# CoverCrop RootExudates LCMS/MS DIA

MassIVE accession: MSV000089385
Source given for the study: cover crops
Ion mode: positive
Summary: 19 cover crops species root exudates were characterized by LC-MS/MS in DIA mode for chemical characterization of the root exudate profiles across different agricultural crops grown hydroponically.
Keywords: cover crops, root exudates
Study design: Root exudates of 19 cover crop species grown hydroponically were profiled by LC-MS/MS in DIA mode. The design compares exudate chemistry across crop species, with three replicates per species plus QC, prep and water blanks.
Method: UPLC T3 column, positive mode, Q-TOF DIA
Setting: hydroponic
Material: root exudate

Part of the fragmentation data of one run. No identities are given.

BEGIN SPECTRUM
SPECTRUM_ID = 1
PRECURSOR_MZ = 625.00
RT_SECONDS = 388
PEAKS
437.341: 100
455.352: 65
299.092: 42
419.331: 38
438.345: 32
498.229: 32
473.362: 22
521.329: 22
613.372: 20
456.354: 17
498.730: 16
439.354: 15
266.193: 14
595.362: 13
497.142: 13
284.068: 13
279.095: 12
84.960: 12
349.197: 12
201.046: 11
182.117: 11
303.204: 10
420.334: 10
149.024: 10
407.331: 9
379.299: 9
421.344: 9
133.087: 9
END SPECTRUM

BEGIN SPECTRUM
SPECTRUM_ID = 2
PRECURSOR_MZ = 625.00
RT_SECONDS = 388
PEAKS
299.092: 100
437.341: 98
455.352: 61
419.331: 38
284.068: 30
498.229: 30
438.345: 28
473.362: 20
521.329: 19
613.372: 18
300.095: 17
456.355: 17
439.355: 16
303.205: 16
182.118: 16
498.732: 16
266.193: 15
84.960: 14
571.180: 14
349.198: 14
279.094: 13
595.362: 13
201.047: 12
421.345: 11
497.142: 11
149.024: 10
420.334: 10
351.214: 10
END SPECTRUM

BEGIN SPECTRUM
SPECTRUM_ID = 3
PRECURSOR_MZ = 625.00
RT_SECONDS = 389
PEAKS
299.092: 100
437.341: 44
284.068: 32
455.352: 24
300.096: 18
419.331: 15
329.137: 14
498.230: 13
571.180: 13
438.345: 13
439.355: 12
303.205: 11
182.118: 10
256.073: 10
521.330: 10
349.198: 9
266.192: 9
279.096: 8
473.363: 8
421.346: 7
613.373: 7
456.356: 7
84.960: 7
201.047: 7
133.087: 6
114.091: 6
498.732: 6
149.024: 6
END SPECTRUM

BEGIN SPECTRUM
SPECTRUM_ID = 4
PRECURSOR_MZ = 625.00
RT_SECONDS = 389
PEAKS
299.092: 100
284.068: 30
329.136: 25
437.341: 25
300.095: 17
439.357: 17
297.076: 14
571.179: 13
455.351: 12
419.331: 9
256.073: 9
349.199: 9
421.347: 8
455.225: 7
438.344: 7
266.191: 7
498.229: 7
279.094: 7
303.204: 7
569.126: 7
321.074: 6
84.960: 6
243.101: 6
182.118: 6
425.252: 6
586.659: 5
91.055: 5
239.072: 5
END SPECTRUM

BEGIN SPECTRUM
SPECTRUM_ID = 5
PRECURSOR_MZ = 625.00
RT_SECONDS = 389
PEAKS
299.092: 100
297.077: 52
329.136: 48
284.068: 29
437.342: 28
439.357: 25
455.226: 24
300.095: 17
421.346: 13
571.178: 12
569.128: 11
256.073: 9
455.353: 9
330.141: 8
298.080: 8
419.331: 8
438.345: 8
597.376: 8
613.373: 8
91.055: 7
239.072: 7
425.251: 7
128.062: 7
282.053: 7
266.192: 7
440.360: 7
211.075: 7
349.199: 7
END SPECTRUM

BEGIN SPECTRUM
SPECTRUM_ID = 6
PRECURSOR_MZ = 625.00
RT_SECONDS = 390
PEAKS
297.076: 100
299.091: 60
329.136: 56
455.225: 38
439.356: 24
437.341: 22
298.080: 18
284.068: 17
282.053: 15
254.058: 12
421.346: 12
241.086: 12
300.095: 10
239.071: 9
211.075: 9
330.140: 8
569.127: 8
456.229: 8
128.062: 7
597.377: 7
419.330: 7
440.360: 7
427.266: 7
91.055: 7
438.345: 6
105.033: 6
315.118: 6
455.351: 6
END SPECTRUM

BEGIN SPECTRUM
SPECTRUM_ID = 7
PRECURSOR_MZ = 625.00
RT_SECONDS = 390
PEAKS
297.076: 100
329.136: 39
455.225: 32
299.091: 21
298.080: 19
282.053: 16
254.058: 13
241.086: 13
439.357: 11
437.342: 10
211.076: 9
239.071: 8
330.140: 7
456.229: 7
284.068: 6
421.346: 5
225.056: 5
105.034: 5
128.062: 5
427.266: 5
226.063: 5
155.085: 4
152.062: 4
115.055: 4
91.054: 4
END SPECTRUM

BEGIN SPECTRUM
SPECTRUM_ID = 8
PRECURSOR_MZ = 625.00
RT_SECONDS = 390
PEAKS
297.077: 100
329.136: 33
455.226: 26
298.080: 21
282.053: 17
254.058: 14
241.086: 14
211.076: 9
299.089: 9
239.071: 8
225.055: 6
439.357: 6
330.140: 6
456.229: 6
437.342: 5
226.062: 5
427.267: 4
177.055: 4
297.251: 4
105.034: 4
END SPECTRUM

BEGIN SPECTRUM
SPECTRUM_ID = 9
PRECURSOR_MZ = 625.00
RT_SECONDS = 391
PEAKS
297.077: 100
329.136: 31
298.080: 23
282.053: 19
455.225: 19
254.058: 16
241.086: 15
211.076: 10
239.071: 9
225.055: 6
226.062: 6
330.140: 6
299.086: 5
177.055: 5
297.250: 5
313.105: 5
269.082: 4
267.066: 4
END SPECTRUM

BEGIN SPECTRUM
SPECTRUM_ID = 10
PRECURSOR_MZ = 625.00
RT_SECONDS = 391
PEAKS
297.077: 100
329.136: 28
282.052: 17
298.079: 16
254.058: 13
241.086: 13
211.075: 9
455.225: 8
239.070: 8
225.055: 6
313.105: 6
226.062: 5
330.140: 5
177.055: 4
END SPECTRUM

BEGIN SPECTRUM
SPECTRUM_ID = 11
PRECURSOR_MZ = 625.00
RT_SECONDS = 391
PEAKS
297.077: 100
329.136: 34
298.080: 22
282.053: 19
241.086: 15
254.058: 15
211.076: 10
313.105: 9
239.071: 9
225.055: 6
330.140: 6
226.062: 5
297.251: 5
177.055: 5
455.225: 5
269.082: 4
105.034: 4
END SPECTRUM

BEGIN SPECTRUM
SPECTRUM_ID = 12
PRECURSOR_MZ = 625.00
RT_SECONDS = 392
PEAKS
297.077: 100
329.136: 32
298.080: 20
282.053: 16
241.086: 13
254.058: 13
313.105: 12
211.076: 9
239.071: 8
105.034: 6
453.336: 6
225.055: 6
330.140: 6
226.062: 4
177.055: 4
297.250: 4
END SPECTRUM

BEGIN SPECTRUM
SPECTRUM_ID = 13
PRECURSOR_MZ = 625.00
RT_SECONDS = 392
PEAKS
297.076: 100
329.136: 32
313.105: 18
298.080: 18
453.337: 17
282.053: 14
241.087: 12
254.058: 11
105.034: 9
211.076: 7
471.347: 7
239.071: 6
330.139: 5
454.340: 5
435.326: 5
225.055: 5
91.055: 4
173.060: 4
226.063: 4
END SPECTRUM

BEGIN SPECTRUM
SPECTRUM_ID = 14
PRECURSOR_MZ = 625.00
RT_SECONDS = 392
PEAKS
297.077: 100
453.337: 45
329.136: 36
313.106: 28
471.347: 20
298.079: 16
280.207: 15
282.053: 13
105.034: 13
454.340: 13
435.326: 13
241.087: 12
254.058: 11
565.356: 8
407.241: 7
611.354: 7
211.076: 7
315.113: 7
330.141: 6
239.072: 6
207.065: 6
173.059: 6
149.023: 6
91.054: 6
84.960: 6
201.048: 6
279.095: 6
571.181: 6
END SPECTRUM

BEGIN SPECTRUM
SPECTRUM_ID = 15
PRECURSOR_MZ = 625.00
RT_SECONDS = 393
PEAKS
297.076: 100
453.337: 96
329.136: 44
280.206: 43
313.105: 43
471.347: 41
435.326: 30
454.340: 28
315.113: 27
407.241: 26
565.355: 21
105.034: 20
149.024: 18
207.065: 17
298.079: 16
611.355: 15
373.219: 15
84.960: 14
91.055: 13
266.192: 13
282.053: 13
279.094: 13
114.091: 12
453.116: 12
201.047: 12
133.088: 12
472.350: 12
229.048: 11
END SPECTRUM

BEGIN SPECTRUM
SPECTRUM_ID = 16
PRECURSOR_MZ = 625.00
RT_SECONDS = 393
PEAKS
453.337: 100
280.207: 65
315.113: 62
297.076: 56
407.241: 50
471.347: 43
565.356: 37
313.105: 31
373.219: 31
454.340: 30
435.326: 29
149.024: 28
207.066: 27
329.136: 25
84.960: 23
279.094: 22
201.047: 21
266.192: 20
114.092: 19
611.355: 18
229.049: 17
453.116: 17
91.055: 17
252.176: 17
105.035: 17
133.086: 16
427.266: 15
423.233: 15
END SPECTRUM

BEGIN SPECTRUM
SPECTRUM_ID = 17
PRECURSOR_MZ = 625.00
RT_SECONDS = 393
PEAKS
315.113: 100
453.337: 55
407.241: 55
280.206: 47
565.357: 44
373.220: 40
207.067: 29
297.077: 27
149.024: 25
84.960: 24
114.092: 22
279.094: 22
201.047: 21
471.345: 21
266.192: 20
316.116: 20
427.267: 18
396.272: 17
435.326: 17
254.191: 17
252.176: 17
423.235: 17
287.118: 16
319.236: 16
313.107: 15
454.340: 15
351.216: 15
270.222: 15
END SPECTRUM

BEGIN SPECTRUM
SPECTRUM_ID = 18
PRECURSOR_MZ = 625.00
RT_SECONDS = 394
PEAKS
315.113: 100
373.220: 37
407.241: 35
565.355: 32
280.206: 22
287.119: 21
266.192: 19
453.337: 19
427.266: 18
316.116: 18
207.066: 18
84.960: 18
149.024: 16
201.047: 16
569.127: 15
279.094: 15
544.256: 15
114.091: 15
469.251: 12
133.087: 12
437.341: 12
337.199: 12
423.233: 12
252.175: 11
349.198: 10
254.191: 10
351.216: 10
270.223: 10
END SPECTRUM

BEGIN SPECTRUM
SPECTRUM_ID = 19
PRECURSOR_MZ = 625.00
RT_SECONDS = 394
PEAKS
315.114: 100
373.220: 32
565.356: 23
287.119: 22
407.240: 22
316.117: 20
569.127: 19
544.256: 17
207.066: 16
427.267: 13
266.191: 13
84.960: 12
317.221: 12
149.024: 11
114.092: 11
279.095: 11
201.047: 11
133.088: 10
423.234: 10
337.200: 9
268.207: 9
437.341: 9
280.206: 8
616.008: 8
584.248: 8
616.340: 8
349.198: 8
469.249: 7
END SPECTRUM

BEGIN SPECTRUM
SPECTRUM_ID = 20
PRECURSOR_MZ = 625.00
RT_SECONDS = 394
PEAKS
315.113: 100
373.220: 35
569.127: 27
565.356: 22
287.118: 19
316.117: 19
544.256: 18
207.065: 16
427.267: 15
407.241: 14
266.192: 14
149.024: 12
317.220: 12
279.094: 11
84.960: 11
201.047: 10
423.362: 10
114.092: 10
499.236: 9
437.342: 9
268.207: 9
337.199: 8
584.248: 8
545.260: 8
423.235: 7
349.199: 7
133.086: 7
403.210: 7
END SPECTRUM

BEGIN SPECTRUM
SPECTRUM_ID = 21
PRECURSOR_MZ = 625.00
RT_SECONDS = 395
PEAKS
315.113: 100
373.220: 47
423.362: 43
569.127: 42
145.050: 29
427.267: 23
565.356: 23
287.119: 22
207.066: 22
316.116: 19
544.256: 18
266.192: 17
149.023: 15
617.405: 15
201.048: 14
84.960: 14
317.220: 13
133.088: 13
279.095: 13
114.092: 12
424.365: 12
268.207: 11
497.272: 11
405.352: 11
407.241: 10
567.405: 10
403.213: 10
423.235: 9
END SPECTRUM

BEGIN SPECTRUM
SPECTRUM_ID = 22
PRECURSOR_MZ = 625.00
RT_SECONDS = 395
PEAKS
423.362: 100
145.050: 68
315.113: 67
373.221: 59
617.405: 43
569.127: 41
427.266: 30
424.365: 30
405.352: 28
567.404: 27
207.066: 23
565.356: 20
599.394: 20
441.372: 19
581.385: 18
266.191: 18
620.426: 18
114.092: 15
544.257: 14
618.409: 14
585.416: 13
149.024: 13
217.196: 13
84.960: 13
279.094: 12
287.118: 12
201.047: 12
316.117: 12
END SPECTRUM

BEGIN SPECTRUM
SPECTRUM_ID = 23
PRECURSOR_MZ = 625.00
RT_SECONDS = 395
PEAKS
423.362: 100
145.050: 65
373.220: 43
617.405: 42
424.366: 30
567.405: 29
620.424: 29
427.266: 28
405.351: 26
315.113: 25
569.128: 21
599.394: 20
441.373: 19
581.384: 19
618.410: 16
585.415: 15
266.192: 14
207.066: 13
217.195: 12
565.356: 11
568.409: 11
282.223: 11
114.091: 10
201.048: 10
127.040: 10
275.201: 9
149.024: 9
621.428: 9
END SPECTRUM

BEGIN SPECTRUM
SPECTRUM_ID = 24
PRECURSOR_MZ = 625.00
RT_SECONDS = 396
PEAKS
423.362: 100
145.050: 66
373.220: 52
617.404: 42
620.425: 39
424.366: 30
427.267: 29
567.404: 28
405.352: 27
282.222: 22
581.384: 19
441.373: 19
599.394: 19
618.409: 15
585.415: 15
266.192: 14
348.215: 13
621.428: 13
217.196: 12
315.114: 12
207.065: 12
114.092: 12
568.409: 11
569.128: 11
149.024: 11
84.960: 10
201.048: 10
416.317: 10
END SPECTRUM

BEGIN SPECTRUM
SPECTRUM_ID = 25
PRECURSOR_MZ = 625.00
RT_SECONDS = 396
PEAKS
423.362: 100
373.220: 79
145.050: 64
620.425: 44
282.223: 41
617.405: 40
427.267: 33
424.366: 30
567.404: 28
405.352: 27
599.394: 19
581.383: 19
266.192: 19
441.372: 18
252.176: 16
114.092: 16
348.215: 16
621.428: 15
618.409: 14
201.047: 14
84.960: 14
585.416: 13
374.223: 13
279.094: 13
207.066: 13
416.317: 12
275.202: 11
217.195: 11
END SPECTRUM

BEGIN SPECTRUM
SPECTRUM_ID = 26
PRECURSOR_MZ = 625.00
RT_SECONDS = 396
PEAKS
373.220: 100
423.363: 74
145.050: 49
282.223: 49
252.176: 39
620.426: 35
427.268: 32
617.406: 28
266.192: 24
114.092: 20
424.365: 20
405.352: 18
279.095: 18
236.145: 18
84.960: 17
567.404: 17
374.225: 16
201.047: 16
348.215: 15
207.066: 14
581.383: 14
149.024: 14
133.087: 13
599.396: 13
268.208: 13
441.373: 12
265.108: 12
447.294: 12
END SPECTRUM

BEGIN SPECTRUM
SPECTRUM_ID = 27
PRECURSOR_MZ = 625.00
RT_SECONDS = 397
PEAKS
373.220: 100
252.175: 56
282.222: 37
423.362: 35
236.144: 27
266.192: 26
145.050: 23
427.266: 23
84.960: 21
114.091: 19
201.047: 18
279.094: 17
620.425: 17
447.292: 15
133.087: 14
374.223: 14
268.208: 14
254.190: 13
207.066: 13
149.024: 13
91.055: 12
617.405: 12
425.161: 11
270.223: 11
253.180: 11
265.109: 11
491.267: 10
407.242: 10
END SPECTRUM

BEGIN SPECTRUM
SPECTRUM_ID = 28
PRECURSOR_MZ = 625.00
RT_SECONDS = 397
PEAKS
373.220: 100
252.175: 63
236.144: 37
266.192: 31
282.222: 24
84.960: 24
114.092: 23
281.129: 23
279.094: 21
427.266: 21
201.047: 19
447.294: 19
374.224: 16
423.361: 16
535.217: 16
207.066: 16
491.263: 16
133.085: 15
268.207: 14
149.024: 14
425.162: 14
620.425: 13
351.216: 13
579.224: 13
270.221: 13
254.190: 13
280.207: 12
512.251: 12
END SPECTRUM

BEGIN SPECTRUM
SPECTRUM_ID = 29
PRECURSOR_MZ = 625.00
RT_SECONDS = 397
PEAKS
373.220: 100
281.129: 60
252.175: 55
236.144: 41
266.192: 37
512.250: 33
84.960: 27
447.291: 26
201.047: 26
279.093: 26
535.216: 24
114.092: 23
133.087: 22
620.424: 21
427.266: 20
491.263: 19
409.256: 18
268.207: 18
425.161: 16
207.066: 16
149.025: 16
282.222: 15
579.219: 15
374.224: 15
609.380: 14
91.054: 14
467.228: 14
270.223: 14
END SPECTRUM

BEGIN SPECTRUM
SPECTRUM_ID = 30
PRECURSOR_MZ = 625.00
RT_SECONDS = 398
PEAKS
281.129: 100
373.220: 81
512.251: 60
266.191: 40
252.175: 37
620.424: 35
447.293: 34
236.144: 31
467.234: 27
84.960: 26
279.094: 24
201.047: 23
114.092: 22
535.217: 20
133.087: 20
282.132: 18
513.256: 17
268.208: 16
609.382: 16
427.265: 16
207.065: 15
409.256: 14
91.054: 14
130.066: 14
579.222: 14
351.216: 14
425.160: 13
149.023: 13
END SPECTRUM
